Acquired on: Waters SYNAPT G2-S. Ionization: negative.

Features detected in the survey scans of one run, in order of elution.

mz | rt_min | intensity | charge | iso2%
286.092 | 1.52 | 1.9e2 | - | -
336.041 | 1.52 | 1.6e2 | - | -
264.055 | 1.52 | 1.4e2 | - | -
428.045 | 1.53 | 6.5e2 | - | -
299.078 | 1.53 | 6.0e2 | - | -
180.912 | 1.53 | 4.9e2 | - | -
231.992 | 1.53 | 3.2e2 | - | -
300.122 | 1.53 | 2.5e2 | - | -
303.070 | 1.53 | 2.3e2 | - | -
100.077 | 1.53 | 1.6e2 | - | -
130.967 | 1.53 | 1.5e2 | - | -
583.060 | 1.55 | 1.2e3 | - | -
297.120 | 1.55 | 1.1e3 | - | -
440.085 | 1.55 | 9.5e2 | - | -
313.057 | 1.55 | 6.1e2 | - | -
171.066 | 1.55 | 4.9e2 | - | -
454.194 | 1.55 | 3.8e2 | - | -
305.051 | 1.55 | 3.0e2 | - | -
174.955 | 1.55 | 2.4e2 | - | -
128.071 | 1.55 | 2.2e2 | - | -
260.003 | 1.57 | 1.3e3 | - | -
120.012 | 1.57 | 1.2e3 | - | -
357.971 | 1.57 | 1.1e3 | - | -
186.077 | 1.57 | 1.0e3 | - | -
200.986 | 1.57 | 8.0e2 | - | -
241.979 | 1.57 | 4.7e2 | - | -
194.049 | 1.59 | 8.9e2 | - | -
293.034 | 1.59 | 7.3e2 | - | -
203.997 | 1.59 | 6.5e2 | - | -
262.002 | 1.59 | 4.5e2 | - | -
354.084 | 1.59 | 4.4e2 | - | -
355.069 | 1.59 | 2.4e2 | - | -
309.120 | 1.60 | 8.4e2 | - | -
116.071 | 1.60 | 3.7e2 | - | -
188.986 | 1.60 | 2.9e2 | - | -
240.018 | 1.60 | 1.9e2 | - | -
287.987 | 1.60 | 1.9e2 | - | -
280.973 | 1.60 | 1.7e2 | - | -
211.038 | 1.62 | 1.6e3 | - | -
172.061 | 1.62 | 5.7e2 | - | -
183.028 | 1.62 | 2.0e2 | - | -
234.992 | 1.64 | 1.8e3 | - | -
258.008 | 1.64 | 1.6e3 | - | -
265.092 | 1.64 | 1.5e3 | - | -
244.083 | 1.64 | 8.0e2 | - | -
160.061 | 1.64 | 7.9e2 | - | -
470.094 | 1.64 | 6.2e2 | - | -
292.049 | 1.64 | 4.9e2 | - | -
184.062 | 1.64 | 4.7e2 | - | -
178.051 | 1.64 | 4.6e2 | - | -
191.092 | 1.64 | 2.2e2 | - | -
153.018 | 1.65 | 1.3e3 | - | -
465.116 | 1.65 | 1.2e3 | 1 | -
250.075 | 1.65 | 6.5e2 | - | -
375.131 | 1.65 | 4.4e2 | - | -
281.125 | 1.68 | 1.8e3 | - | -
301.093 | 1.68 | 1.7e3 | - | -
347.098 | 1.68 | 1.7e3 | - | -
139.040 | 1.68 | 1.7e3 | - | -
291.018 | 1.68 | 1.1e3 | - | -
271.991 | 1.68 | 9.7e2 | - | -
164.057 | 1.68 | 7.4e2 | - | -
319.064 | 1.68 | 6.8e2 | - | -
279.018 | 1.68 | 6.2e2 | - | -
216.087 | 1.68 | 5.8e2 | - | -
243.051 | 1.68 | 5.0e2 | - | -
445.113 | 1.68 | 4.1e2 | - | -
299.125 | 1.68 | 4.0e2 | - | -
287.036 | 1.68 | 4.0e2 | - | -
192.023 | 1.68 | 3.8e2 | - | -
155.071 | 1.68 | 3.3e2 | - | -
245.024 | 1.68 | 2.6e2 | - | -
332.100 | 1.68 | 2.0e2 | - | -
145.014 | 1.70 | 1.5e3 | - | -
381.109 | 1.70 | 1.4e3 | - | -
271.057 | 1.70 | 1.3e3 | - | -
191.002 | 1.70 | 1.2e3 | - | -
435.080 | 1.70 | 1.1e3 | - | -
213.040 | 1.70 | 1.0e3 | - | -
253.047 | 1.70 | 7.8e2 | - | -
437.076 | 1.70 | 7.0e2 | - | -
405.140 | 1.70 | 5.2e2 | - | -
247.082 | 1.70 | 5.0e2 | - | -
275.023 | 1.70 | 4.8e2 | - | -
273.061 | 1.70 | 4.4e2 | - | -
162.022 | 1.72 | 1.5e3 | - | -
222.041 | 1.72 | 1.3e3 | - | -
419.121 | 1.72 | 1.3e3 | - | -
415.089 | 1.72 | 9.8e2 | - | -
417.012 | 1.72 | 8.1e2 | - | -
330.041 | 1.72 | 8.1e2 | - | -
300.157 | 1.72 | 5.6e2 | - | -
377.109 | 1.72 | 4.6e2 | - | -
257.030 | 1.72 | 4.4e2 | - | -
155.034 | 1.72 | 2.9e2 | - | -
453.091 | 1.72 | 2.5e2 | - | -
491.105 | 1.73 | 1.6e3 | - | -
129.056 | 1.73 | 1.2e3 | - | -
230.013 | 1.73 | 1.1e3 | - | -
463.103 | 1.73 | 1.0e3 | - | -
384.094 | 1.73 | 9.4e2 | - | -
289.055 | 1.73 | 7.1e2 | - | -
409.044 | 1.73 | 6.8e2 | - | -
289.142 | 1.73 | 5.3e2 | - | -
243.992 | 1.73 | 5.2e2 | - | -
452.084 | 1.73 | 4.8e2 | - | -
447.077 | 1.73 | 4.7e2 | - | -
389.109 | 1.73 | 3.7e2 | - | -
398.110 | 1.73 | 3.4e2 | - | -
185.045 | 1.73 | 2.8e2 | - | -
103.003 | 1.75 | 1.8e3 | - | -
129.019 | 1.75 | 1.6e3 | - | -
438.200 | 1.75 | 1.6e3 | - | -
157.014 | 1.75 | 1.6e3 | - | -
294.066 | 1.75 | 1.5e3 | - | -
265.083 | 1.75 | 1.3e3 | - | -
246.098 | 1.75 | 1.2e3 | - | -
245.115 | 1.75 | 1.1e3 | - | -
191.056 | 1.75 | 1.1e3 | - | -
347.147 | 1.75 | 1.0e3 | - | -
246.008 | 1.75 | 9.2e2 | - | -
414.141 | 1.75 | 9.0e2 | - | -
387.126 | 1.75 | 7.6e2 | - | -
115.040 | 1.75 | 7.3e2 | - | -
466.100 | 1.75 | 6.8e2 | - | -
173.987 | 1.75 | 4.6e2 | - | -
199.061 | 1.75 | 3.8e2 | - | -
291.037 | 1.75 | 3.1e2 | - | -
218.012 | 1.77 | 1.8e3 | - | -
196.025 | 1.77 | 1.8e3 | - | -
373.114 | 1.77 | 1.7e3 | - | -
183.066 | 1.77 | 1.6e3 | - | -
320.081 | 1.77 | 1.4e3 | - | -
232.083 | 1.77 | 6.8e2 | - | -
141.019 | 1.77 | 5.8e2 | - | -
309.119 | 1.77 | 5.8e2 | - | -
198.077 | 1.79 | 1.3e3 | - | -
244.083 | 1.79 | 1.1e3 | - | -
124.007 | 1.79 | 7.0e2 | - | -
159.066 | 1.79 | 5.6e2 | - | -
323.134 | 1.79 | 5.0e2 | - | -
262.039 | 1.79 | 4.9e2 | - | -
393.049 | 1.79 | 4.3e2 | - | -
175.061 | 1.80 | 1.7e3 | - | -
290.034 | 1.80 | 1.7e3 | - | -
253.119 | 1.80 | 1.5e3 | - | -
222.078 | 1.80 | 1.3e3 | - | -
403.124 | 1.80 | 9.8e2 | - | -
260.023 | 1.80 | 9.7e2 | - | -
200.093 | 1.80 | 8.4e2 | - | -
310.096 | 1.80 | 7.4e2 | - | -
443.120 | 1.80 | 7.1e2 | - | -
429.104 | 1.80 | 7.0e2 | - | -
294.022 | 1.80 | 6.6e2 | - | -
195.031 | 1.80 | 4.5e2 | - | -
424.094 | 1.80 | 2.8e2 | - | -
277.038 | 1.82 | 1.8e3 | - | -
124.040 | 1.82 | 1.5e3 | - | -
395.064 | 1.82 | 1.5e3 | - | -
466.061 | 1.82 | 1.2e3 | - | -
209.047 | 1.82 | 1.2e3 | - | -
196.062 | 1.82 | 1.1e3 | - | -
172.062 | 1.82 | 1.0e3 | - | -
301.140 | 1.82 | 9.9e2 | - | -
208.975 | 1.82 | 9.1e2 | - | -
331.104 | 1.82 | 6.7e2 | - | -
359.062 | 1.82 | 5.9e2 | - | -
230.103 | 1.82 | 5.0e2 | - | -
258.099 | 1.82 | 2.6e2 | - | -
402.044 | 1.84 | 1.6e3 | - | -
285.062 | 1.84 | 1.5e3 | - | -
149.024 | 1.84 | 1.5e3 | - | -
313.057 | 1.84 | 1.3e3 | - | -
227.056 | 1.84 | 1.2e3 | - | -
322.097 | 1.84 | 9.8e2 | - | -
350.089 | 1.84 | 9.3e2 | - | -
227.020 | 1.84 | 9.3e2 | - | -
361.108 | 1.84 | 8.5e2 | - | -
287.101 | 1.84 | 8.5e2 | - | -
356.063 | 1.84 | 8.1e2 | - | -
121.029 | 1.84 | 8.1e2 | - | -
347.093 | 1.84 | 8.0e2 | - | -
172.097 | 1.84 | 5.1e2 | - | -
271.046 | 1.84 | 5.1e2 | - | -
500.013 | 1.84 | 4.6e2 | - | -
273.097 | 1.84 | 4.0e2 | - | -
503.140 | 1.84 | 3.5e2 | - | -
342.066 | 1.84 | 2.9e2 | - | -
359.098 | 1.87 | 1.7e3 | - | -
288.108 | 1.87 | 1.6e3 | - | -
231.087 | 1.87 | 1.6e3 | - | -
327.072 | 1.87 | 1.3e3 | - | -
333.029 | 1.87 | 1.3e3 | - | -
478.030 | 1.87 | 1.1e3 | - | -
417.104 | 1.87 | 1.0e3 | - | -
272.023 | 1.87 | 1.0e3 | - | -
441.115 | 1.87 | 8.1e2 | - | -
248.971 | 1.87 | 8.1e2 | - | -
288.019 | 1.87 | 7.7e2 | - | -
283.130 | 1.87 | 7.0e2 | - | -
